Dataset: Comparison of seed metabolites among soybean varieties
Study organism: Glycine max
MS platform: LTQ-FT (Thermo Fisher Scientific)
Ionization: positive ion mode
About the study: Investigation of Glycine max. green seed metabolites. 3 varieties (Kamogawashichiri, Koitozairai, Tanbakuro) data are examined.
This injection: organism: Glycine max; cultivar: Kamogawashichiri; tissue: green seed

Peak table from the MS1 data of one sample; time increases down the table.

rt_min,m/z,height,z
36.48,980.158,2.2e3,-
36.48,376.024,2.0e3,-
36.48,249.206,1.6e3,-
36.48,714.468,8.1e2,-
36.52,1102.617,1.6e3,-
36.52,772.992,1.2e3,3
36.52,981.477,1.2e3,-
36.52,773.415,1.1e3,-
36.52,610.234,8.4e2,-
36.56,980.627,2.5e3,-
36.56,980.223,1.7e3,-
36.56,810.387,1.6e3,-
36.56,683.466,1.6e3,-
36.56,1119.648,1.5e3,-
36.60,980.121,1.3e3,-
36.60,773.615,9.3e2,-
36.64,716.524,1.6e3,-
36.64,773.792,1.5e3,-
36.64,965.843,1.3e3,-
36.68,784.775,3.7e3,-
36.68,966.372,1.9e3,-
36.68,966.249,1.9e3,-
36.68,784.313,1.4e3,-
36.68,772.867,1.0e3,-
36.73,980.410,2.5e3,-
36.73,266.232,1.8e3,-
36.73,785.331,1.3e3,-
36.73,380.043,1.2e3,-
36.77,1101.748,2.8e3,1
36.77,1494.534,2.4e3,-
36.77,685.482,2.4e3,-
36.77,1143.802,1.9e3,-
36.77,1101.828,1.3e3,-
36.77,980.809,1.1e3,-
36.77,610.270,9.8e2,-
36.77,1123.508,9.5e2,-
36.81,784.512,2.7e3,-
36.81,376.019,2.4e3,-
36.81,773.974,2.0e3,-
36.81,1120.758,1.7e3,-
36.81,965.872,1.6e3,-
36.81,378.046,1.3e3,-
36.86,784.931,2.1e3,-
36.86,785.397,1.6e3,-
36.90,1134.751,2.2e3,-
36.90,714.530,2.1e3,-
36.90,966.472,1.9e3,-
36.90,810.851,1.2e3,-
36.94,599.410,5.0e3,-
36.94,378.016,2.5e3,-
36.94,980.371,1.4e3,-
36.98,541.281,1.9e3,-
36.98,1287.913,1.7e3,-
36.98,773.713,1.7e3,-
36.98,980.502,1.6e3,-
36.98,357.268,1.2e3,-
37.02,980.159,1.9e3,-
37.02,784.637,1.4e3,-
37.02,610.260,1.3e3,-
37.02,707.399,1.1e3,-
37.06,1118.776,2.4e3,-
37.06,1140.619,1.3e3,-
37.06,980.561,1.3e3,-
37.11,1143.302,2.7e3,-
37.11,304.639,1.7e3,-
37.11,810.963,1.2e3,-
37.11,1140.751,1.1e3,-
37.15,715.539,1.4e3,-
37.15,810.888,1.3e3,-
37.15,810.348,8.6e2,-
37.19,332.282,2.8e3,-
37.19,784.535,1.8e3,-
37.19,810.326,1.3e3,-
37.19,739.486,1.3e3,-
37.19,1118.599,1.2e3,-
37.23,966.658,1.9e3,-
37.23,810.387,1.2e3,2
37.27,259.160,2.7e3,-
37.27,773.374,1.9e3,-
37.27,1139.702,1.3e3,-
37.31,236.184,2.9e3,-
37.31,518.287,2.7e3,-
37.31,519.338,2.5e3,-
37.31,259.158,1.9e3,-
37.31,1146.755,1.7e3,-
37.31,1101.605,1.7e3,-
37.31,559.355,1.5e3,-
37.31,518.363,1.2e3,-
37.35,378.015,2.1e3,-
37.35,376.019,2.0e3,-
37.35,810.460,1.7e3,-
37.35,980.505,1.6e3,-
37.35,981.258,1.5e3,-
37.35,981.128,1.4e3,-
37.39,714.456,9.8e2,-
37.43,739.533,1.8e3,-
37.43,784.578,1.6e3,-
37.43,304.641,1.4e3,-
37.47,784.376,9.1e2,-
37.51,332.280,6.1e3,-
37.51,726.508,2.7e3,-
37.51,773.324,9.5e2,-
37.55,380.032,8.5e3,-
37.55,785.135,1.1e3,-
37.59,478.302,6.4e3,-
37.59,478.310,4.3e3,-
37.59,479.313,2.7e3,-
37.59,784.692,1.2e3,-
37.59,980.162,1.1e3,-
37.59,740.532,1.0e3,-
37.59,405.197,9.4e2,-
37.59,1124.599,8.3e2,-
37.63,478.277,8.0e3,1
37.63,1118.772,3.0e3,-
37.63,239.143,2.8e3,-
37.63,391.284,1.9e3,-
37.66,609.294,3.8e3,1
37.66,478.317,2.9e3,-
37.66,1494.549,2.1e3,-
37.66,810.395,1.6e3,2
37.66,1132.788,1.2e3,-
37.66,981.007,1.1e3,-
37.70,376.306,3.6e3,-
37.70,1102.791,1.5e3,-
37.70,707.476,1.4e3,-
37.70,380.043,1.2e3,-
37.70,707.398,1.2e3,-
37.70,609.242,1.0e3,-
37.70,1124.513,8.5e2,-
37.70,810.852,8.4e2,-
37.74,469.354,3.5e3,-
37.74,551.853,2.1e3,-
37.74,380.038,1.6e3,-
37.74,699.496,1.4e3,-
37.74,773.192,1.1e3,3
37.74,966.403,1.0e3,-
37.74,708.434,1.0e3,-
37.78,1123.552,1.1e3,-
37.78,714.457,1.0e3,-
37.87,784.982,1.4e3,-
37.91,810.440,2.0e3,2
37.91,1139.703,1.6e3,-
37.91,1118.861,1.5e3,-
37.91,810.348,9.9e2,-
37.91,810.898,9.5e2,-
37.96,714.507,6.5e3,-
37.96,727.510,2.5e3,-
37.96,304.635,1.9e3,-
37.96,1101.787,1.9e3,-
37.96,738.419,8.6e2,-
38.00,540.612,3.4e3,-
38.00,1123.709,2.7e3,-
38.00,716.522,1.2e3,-
38.04,236.184,3.1e3,-
38.04,1119.779,2.2e3,-
38.04,687.497,1.5e3,-
38.04,1119.643,1.5e3,-
38.04,541.282,1.4e3,-
38.04,773.310,1.4e3,-
38.04,1123.734,1.1e3,-
38.04,739.568,9.7e2,-
38.04,376.053,8.7e2,-
38.08,597.304,7.5e3,1
38.08,614.330,4.8e3,-
38.08,249.206,2.3e3,-
38.08,518.287,2.1e3,-
38.08,1102.539,1.3e3,-
38.08,369.249,1.2e3,-
38.12,259.160,2.9e3,-
38.12,579.294,1.8e3,-
38.12,597.320,1.2e3,-
38.15,518.334,7.0e3,-
38.15,1123.590,2.4e3,-
38.15,518.353,2.3e3,-
38.15,1119.817,1.7e3,-
38.15,259.158,1.6e3,-
38.15,1139.574,1.4e3,-
38.15,1118.601,1.4e3,-
38.15,1133.713,1.2e3,-
38.15,597.279,1.2e3,-
38.19,515.333,7.5e3,1
38.19,515.341,6.2e3,1
38.19,532.310,4.7e3,-
38.19,248.652,4.0e3,-
38.19,574.359,2.6e3,-
38.19,248.654,2.3e3,-
38.19,257.658,2.1e3,-
38.19,1121.731,1.8e3,-
38.19,376.048,1.6e3,-
38.19,378.056,1.2e3,-
38.19,709.501,1.1e3,-
38.23,353.268,7.9e3,-
38.23,532.329,6.5e3,1
38.23,1011.627,6.4e3,-
38.23,497.303,5.5e3,-
38.23,1252.824,5.3e3,1
38.23,515.304,4.4e3,-
38.23,248.656,2.9e3,-
38.23,497.277,2.8e3,-
38.23,1125.684,2.1e3,-
38.23,1494.563,1.8e3,-
38.23,559.343,1.3e3,-
38.23,515.285,1.2e3,-
38.23,518.293,9.1e2,-
38.26,1101.824,9.5e2,-
38.30,376.019,2.1e3,-
38.30,1101.640,1.5e3,1
38.30,699.496,1.3e3,-
38.34,378.016,2.2e3,-
38.34,1123.761,1.4e3,-
38.34,707.415,1.2e3,-
38.34,707.398,1.1e3,-
38.38,738.471,4.9e3,-
38.38,478.277,2.4e3,-
38.38,478.283,1.6e3,-
38.42,756.555,2.5e3,-
38.42,1118.639,2.0e3,-
38.42,1140.707,1.2e3,-
38.42,738.400,1.1e3,-
38.42,738.419,1.1e3,-
38.42,738.383,8.2e2,-
38.46,715.510,3.4e3,-
38.46,784.352,2.8e3,-
38.46,811.920,2.4e3,-
38.46,541.280,1.8e3,-
38.46,773.329,8.7e2,-
38.51,810.351,1.6e3,-
38.51,304.641,1.5e3,-
38.51,308.001,1.3e3,-
38.55,716.524,1.3e3,-
38.55,599.409,1.1e3,-
38.55,714.438,9.1e2,-
38.59,378.016,1.9e3,-
38.59,965.932,1.9e3,-
38.59,540.616,1.5e3,-
38.63,739.532,2.9e3,-
38.63,609.268,2.6e3,-
38.63,714.474,1.6e3,-
38.63,369.250,1.4e3,-
38.63,1119.830,1.3e3,-
38.63,810.895,1.2e3,-
38.63,1132.653,8.3e2,-
38.67,236.185,1.7e3,-
38.67,1132.706,1.2e3,1
38.71,738.454,3.2e3,-
38.71,811.442,8.5e2,-
38.75,1120.693,1.4e3,-
38.79,743.437,1.8e3,-
38.79,515.333,1.7e3,-
38.79,515.314,1.2e3,-
38.83,532.348,6.6e3,1
38.83,761.448,5.5e3,-
38.83,762.452,4.5e3,-
38.83,378.041,2.4e3,-
38.83,380.023,1.6e3,-
38.83,1102.791,1.3e3,-
38.83,786.645,9.1e2,-
38.83,740.483,8.6e2,-
38.88,376.019,1.9e3,-
38.88,1123.734,1.4e3,-
38.88,761.474,1.2e3,-
38.88,532.329,1.1e3,-
38.92,738.529,6.1e3,-
38.92,1010.503,4.6e3,1
38.92,551.330,8.3e2,-
38.96,1186.768,4.8e3,-
38.96,376.048,1.7e3,-
38.96,810.392,1.2e3,-
38.96,380.023,1.2e3,-
38.96,811.378,1.0e3,-
38.96,1120.782,9.8e2,-
38.96,376.053,8.3e2,-
39.00,897.526,3.3e3,1
39.00,449.257,2.0e3,-
39.00,1118.644,1.9e3,1
39.00,224.630,1.2e3,-
39.00,236.180,9.2e2,-
39.00,369.230,8.8e2,-
39.04,449.253,3.1e3,-
39.04,449.239,2.5e3,-
39.04,449.246,2.0e3,-
39.04,466.279,9.8e2,-
39.08,739.550,2.1e3,-
39.08,1057.542,2.0e3,-
39.08,810.460,1.8e3,-
39.08,782.571,1.1e3,-
39.08,810.851,1.1e3,-
39.08,609.319,8.9e2,-
39.08,784.585,8.7e2,-
39.12,466.293,6.0e3,1
39.12,1123.643,2.0e3,-
39.12,738.565,2.0e3,-
39.12,431.256,1.9e3,-
39.12,369.245,1.7e3,-
39.12,450.279,8.0e2,-
39.16,1187.771,3.3e3,-
39.16,1139.567,1.2e3,-
39.16,1101.829,1.2e3,-
39.16,1133.833,1.0e3,-
39.16,379.044,8.6e2,-
39.20,1118.854,1.7e3,-
39.25,811.419,7.7e3,-
39.25,391.286,2.1e3,-
39.25,1121.733,1.4e3,-
39.25,449.278,1.4e3,-
39.25,608.274,9.0e2,-
39.29,449.272,3.3e3,-
39.29,1470.094,2.2e3,-
39.29,382.029,1.5e3,-
39.29,597.304,1.4e3,-
39.29,1102.581,1.3e3,-
39.29,1118.599,1.0e3,-
39.33,738.434,3.5e3,-
39.33,378.016,2.2e3,-
39.33,236.184,2.2e3,-
39.33,1102.833,1.2e3,-
39.37,708.436,1.6e3,-
39.37,369.253,1.4e3,-
39.37,449.239,1.4e3,-
39.37,378.052,8.0e2,-
39.41,1139.698,1.5e3,1
39.41,739.568,1.4e3,-
39.41,1123.554,1.1e3,-
39.41,117.589,9.4e2,-
39.41,1132.830,8.9e2,-
39.45,1101.644,1.2e3,-
39.45,708.486,1.0e3,-
39.49,739.475,2.5e3,-
39.49,376.019,2.1e3,-
39.49,739.457,1.8e3,-
39.49,1494.580,1.6e3,-
39.49,707.444,1.2e3,-
39.49,610.299,1.2e3,-
39.54,1118.775,2.0e3,-
39.54,739.437,2.0e3,-
39.54,551.854,1.9e3,-
39.54,1118.552,1.2e3,1
39.58,1123.710,2.2e3,-
39.75,381.036,2.1e3,-
39.75,1104.706,1.6e3,-
39.75,738.418,1.2e3,-
39.75,1133.706,1.0e3,-
39.75,625.291,9.6e2,-
39.75,1123.758,9.3e2,-
39.79,785.152,1.6e3,-
39.79,611.287,1.1e3,-
39.79,369.746,1.1e3,-
39.83,378.039,2.7e3,-
39.83,391.284,2.0e3,-
39.83,560.337,1.6e3,-
39.83,700.491,1.6e3,-
39.83,1010.503,1.3e3,-
39.83,469.340,8.7e2,-
39.87,554.346,1.6e3,-
39.87,1147.760,1.4e3,-
39.87,1119.635,1.2e3,-
39.87,726.496,8.8e2,-
39.91,236.184,3.4e3,-
39.91,369.245,1.6e3,-
39.91,738.585,8.5e2,-
39.96,738.546,4.2e3,-
39.96,610.270,1.2e3,-
39.96,1124.738,8.3e2,-
40.00,551.352,2.3e3,-
40.00,378.016,2.2e3,-
40.00,1102.619,1.5e3,-
40.00,369.264,1.2e3,-
40.00,609.243,1.1e3,-
40.00,188.016,9.2e2,-
40.04,376.019,1.9e3,-
40.04,1102.538,1.3e3,-
40.04,1123.509,1.2e3,1
40.04,709.515,1.1e3,-
40.04,236.180,9.2e2,-
40.04,470.358,8.5e2,-
40.04,1124.556,8.3e2,-
40.08,540.613,3.7e3,-
40.08,380.038,1.6e3,-
40.08,610.308,9.7e2,-
40.08,1123.818,8.9e2,-
40.12,551.854,2.0e3,-
40.12,1120.784,9.9e2,-
40.17,811.921,2.6e3,-
40.17,610.261,1.1e3,-
40.17,1101.829,1.0e3,-
40.17,117.589,9.5e2,-
40.17,724.456,8.7e2,-
40.21,599.425,1.3e3,-
40.21,599.386,1.2e3,-
40.21,810.895,1.2e3,-
40.21,810.851,1.1e3,-
40.21,1119.866,8.9e2,-
40.25,599.410,6.7e3,1
40.25,1101.641,1.8e3,-
40.25,1124.765,9.6e2,-
40.30,687.496,2.2e3,-
40.30,609.268,2.1e3,-
40.30,381.036,2.0e3,-
40.30,707.431,1.9e3,-
40.30,540.624,1.1e3,-
